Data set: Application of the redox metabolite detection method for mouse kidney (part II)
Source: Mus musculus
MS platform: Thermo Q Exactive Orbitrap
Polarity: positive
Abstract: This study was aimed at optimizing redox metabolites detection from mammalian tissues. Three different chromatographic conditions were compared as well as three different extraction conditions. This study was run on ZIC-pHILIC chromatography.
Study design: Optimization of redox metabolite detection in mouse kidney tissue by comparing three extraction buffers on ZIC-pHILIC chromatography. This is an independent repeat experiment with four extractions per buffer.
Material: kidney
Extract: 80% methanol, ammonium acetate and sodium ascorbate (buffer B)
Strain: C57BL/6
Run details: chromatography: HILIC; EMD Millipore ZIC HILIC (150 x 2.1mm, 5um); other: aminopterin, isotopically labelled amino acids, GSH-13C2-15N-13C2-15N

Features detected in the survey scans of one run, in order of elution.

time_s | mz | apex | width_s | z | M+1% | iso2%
112 | 882.583 | 4.5e5 | 10 | - | - | -
112 | 920.548 | 4.2e5 | 12 | - | - | -
112 | 800.579 | 4.0e5 | 10 | - | - | -
112 | 90.178 | 3.6e5 | 19 | - | - | -
112 | 91.065 | 3.5e5 | 13 | - | - | -
112 | 91.067 | 3.5e5 | 13 | - | - | -
112 | 92.844 | 3.4e5 | 16 | - | - | -
112 | 84.619 | 3.3e5 | 20 | - | - | -
112 | 86.728 | 3.3e5 | 16 | - | - | -
112 | 512.415 | 3.2e5 | 12 | - | - | -
112 | 718.538 | 3.2e5 | 13 | - | - | -
112 | 90.730 | 3.1e5 | 13 | - | - | -
112 | 92.843 | 3.1e5 | 17 | - | - | -
112 | 460.294 | 3.0e5 | 10 | - | - | -
112 | 87.286 | 2.9e5 | 17 | - | - | -
112 | 87.840 | 2.9e5 | 15 | - | - | -
112 | 87.174 | 2.8e5 | 15 | - | - | -
112 | 92.957 | 2.8e5 | 13 | - | - | -
112 | 457.294 | 2.5e5 | 9 | - | - | -
112 | 92.395 | 2.4e5 | 9 | - | - | -
112 | 92.396 | 2.2e5 | 12 | - | - | -
113 | 902.537 | 1.1e6 | 15 | 1 | 58 | -
113 | 572.418 | 1.0e6 | 13 | - | - | -
113 | 820.547 | 9.9e5 | 15 | 1 | 50 | -
113 | 536.165 | 9.8e5 | 17 | - | - | -
113 | 720.553 | 9.4e5 | 15 | 1 | 42 | -
113 | 84.395 | 9.3e5 | 17 | - | - | -
113 | 704.497 | 9.1e5 | 10 | - | - | -
113 | 660.471 | 9.0e5 | 16 | - | - | -
113 | 846.548 | 8.5e5 | 16 | 1 | 58 | -
113 | 81.618 | 8.4e5 | 29 | - | - | -
113 | 87.176 | 7.2e5 | 17 | - | - | -
113 | 754.538 | 6.8e5 | 13 | 1 | 48 | -
113 | 90.066 | 6.4e5 | 17 | - | - | -
113 | 798.564 | 6.4e5 | 12 | - | - | -
113 | 746.568 | 6.3e5 | 16 | 1 | 53 | -
113 | 88.286 | 6.2e5 | 16 | - | - | -
113 | 798.527 | 5.2e5 | 19 | 1 | 71 | -
113 | 602.429 | 5.1e5 | 12 | - | - | -
113 | 796.581 | 4.7e5 | 22 | - | - | -
